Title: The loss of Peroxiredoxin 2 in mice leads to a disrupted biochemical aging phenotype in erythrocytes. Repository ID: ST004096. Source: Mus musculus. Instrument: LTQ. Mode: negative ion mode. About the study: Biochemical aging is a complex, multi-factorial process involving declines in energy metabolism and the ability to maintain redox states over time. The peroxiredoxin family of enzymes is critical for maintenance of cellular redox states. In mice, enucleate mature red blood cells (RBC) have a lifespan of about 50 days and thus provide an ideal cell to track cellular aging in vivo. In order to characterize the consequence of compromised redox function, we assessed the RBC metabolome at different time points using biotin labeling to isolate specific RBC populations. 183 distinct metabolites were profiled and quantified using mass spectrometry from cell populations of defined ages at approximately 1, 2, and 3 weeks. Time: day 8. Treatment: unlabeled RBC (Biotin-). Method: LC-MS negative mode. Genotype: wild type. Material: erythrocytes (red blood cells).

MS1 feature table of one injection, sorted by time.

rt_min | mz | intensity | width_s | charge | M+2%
3.66 | 204.3 | 1.5e3 | 6 | - | -
3.66 | 433.8 | 1.3e3 | 5 | - | -
3.66 | 272.3 | 1.2e3 | 11 | - | -
3.66 | 471.4 | 1.1e3 | 2 | - | -
3.67 | 144.4 | 5.6e3 | 8 | - | -
3.67 | 417.8 | 2.3e3 | 6 | - | -
3.67 | 494.3 | 1.3e3 | 8 | - | -
3.67 | 431.8 | 1.2e3 | 3 | - | -
3.67 | 327.9 | 1.2e3 | 5 | - | -
3.67 | 446.4 | 1.1e3 | 3 | - | -
3.67 | 500.7 | 1.1e3 | 2 | - | -
3.67 | 242.2 | 2.0e3 | 10 | - | -
3.67 | 505.9 | 1.3e3 | 9 | - | -
3.67 | 523.6 | 1.2e3 | 3 | - | -
3.68 | 350.3 | 2.4e3 | 5 | - | -
3.68 | 434.0 | 1.5e3 | 4 | - | -
3.68 | 454.7 | 1.4e3 | 7 | - | -
3.68 | 612.7 | 1.1e3 | 2 | - | -
3.69 | 325.4 | 3.1e3 | 4 | - | -
3.69 | 330.0 | 1.3e3 | 3 | - | -
3.69 | 413.6 | 1.2e3 | 9 | - | -
3.69 | 585.9 | 1.2e3 | 5 | - | -
3.69 | 408.8 | 1.2e3 | 4 | - | -
3.70 | 325.0 | 2.3e3 | 5 | - | -
3.70 | 286.7 | 1.3e3 | 13 | - | -
3.70 | 432.8 | 1.1e3 | 7 | - | -
3.71 | 418.3 | 2.4e3 | 14 | - | -
3.71 | 315.2 | 1.6e3 | 5 | - | -
3.71 | 542.0 | 1.5e3 | 4 | - | -
3.71 | 506.3 | 1.3e3 | 5 | 1 | -
3.71 | 342.1 | 1.1e3 | 2 | - | -
3.72 | 266.6 | 1.9e3 | 6 | - | -
3.72 | 411.8 | 1.5e3 | 9 | - | -
3.72 | 563.3 | 1.5e3 | 2 | - | -
3.72 | 496.6 | 1.5e3 | 8 | - | -
3.72 | 458.4 | 1.2e3 | 9 | - | -
3.73 | 434.8 | 1.4e3 | 3 | - | -
3.73 | 448.6 | 1.3e3 | 4 | - | -
3.73 | 462.5 | 1.2e3 | 2 | - | -
3.73 | 329.5 | 1.2e3 | 8 | - | -
3.73 | 539.7 | 1.1e3 | 4 | - | -
3.74 | 484.8 | 1.3e3 | 5 | - | -
3.74 | 404.6 | 1.1e3 | 2 | - | -
3.75 | 120.5 | 3.9e3 | 2 | - | -
3.75 | 370.3 | 1.4e3 | 4 | - | -
3.76 | 557.7 | 1.4e3 | 4 | - | -
3.76 | 352.6 | 1.2e3 | 3 | - | -
3.77 | 446.7 | 2.2e3 | 2 | 1 | -
3.77 | 267.0 | 2.2e3 | 11 | - | -
3.77 | 448.2 | 1.8e3 | 3 | - | -
3.77 | 326.6 | 1.6e3 | 4 | - | -
3.77 | 566.0 | 1.3e3 | 4 | - | -
3.78 | 327.4 | 1.3e3 | 5 | - | -
3.78 | 436.5 | 1.2e3 | 4 | - | -
3.78 | 374.6 | 1.1e3 | 7 | - | -
3.79 | 272.9 | 2.6e3 | 2 | - | -
3.79 | 258.7 | 2.0e3 | 2 | - | -
3.79 | 433.5 | 1.5e3 | 4 | - | -
3.79 | 622.1 | 1.4e3 | 3 | - | -
3.79 | 370.8 | 1.3e3 | 5 | - | -
3.79 | 518.5 | 1.1e3 | 6 | - | -
3.80 | 156.3 | 1.6e3 | 8 | - | -
3.80 | 592.0 | 1.3e3 | 4 | - | -
3.80 | 428.8 | 1.3e3 | 3 | - | -
3.80 | 442.7 | 1.3e3 | 5 | - | -
3.80 | 265.1 | 1.2e3 | 9 | - | -
3.81 | 301.1 | 2.8e3 | 4 | - | -
3.81 | 266.5 | 2.4e3 | 2 | - | -
3.81 | 302.4 | 1.3e3 | 5 | - | -
3.81 | 390.3 | 1.1e3 | 3 | - | -
3.82 | 132.2 | 3.4e3 | 15 | - | -
3.82 | 417.1 | 2.1e3 | 3 | - | -
3.82 | 610.8 | 1.2e3 | 2 | - | -
3.83 | 204.2 | 3.1e3 | 3 | - | -
3.83 | 590.0 | 2.1e3 | 4 | - | -
3.83 | 370.4 | 1.7e3 | 5 | - | -
3.83 | 454.1 | 1.5e3 | 7 | - | -
3.83 | 388.0 | 1.2e3 | 5 | - | -
3.83 | 522.2 | 1.2e3 | 3 | - | -
3.83 | 418.8 | 1.5e3 | 11 | - | -
3.83 | 343.9 | 1.4e3 | 4 | - | -
3.83 | 378.5 | 1.3e3 | 3 | - | -
3.84 | 328.6 | 2.3e3 | 5 | - | -
3.84 | 300.4 | 1.7e3 | 5 | - | -
3.84 | 575.8 | 1.2e3 | 3 | - | -
3.84 | 376.3 | 1.2e3 | 5 | - | -
3.84 | 555.8 | 1.2e3 | 6 | - | -
3.85 | 500.2 | 2.1e3 | 5 | 1 | -
3.85 | 403.1 | 1.3e3 | 4 | - | -
3.85 | 602.2 | 1.2e3 | 1 | - | -
3.86 | 417.8 | 2.0e3 | 4 | - | -
3.86 | 456.6 | 1.7e3 | 4 | - | -
3.86 | 174.1 | 1.5e3 | 6 | - | -
3.86 | 480.7 | 1.4e3 | 5 | - | -
3.86 | 390.9 | 1.3e3 | 2 | - | -
3.86 | 474.4 | 1.2e3 | 5 | - | -
3.86 | 206.3 | 2.4e3 | 19 | - | -
3.86 | 476.7 | 1.3e3 | 11 | - | -
3.87 | 313.2 | 2.9e3 | 5 | - | -
3.87 | 252.0 | 1.1e3 | 5 | - | -
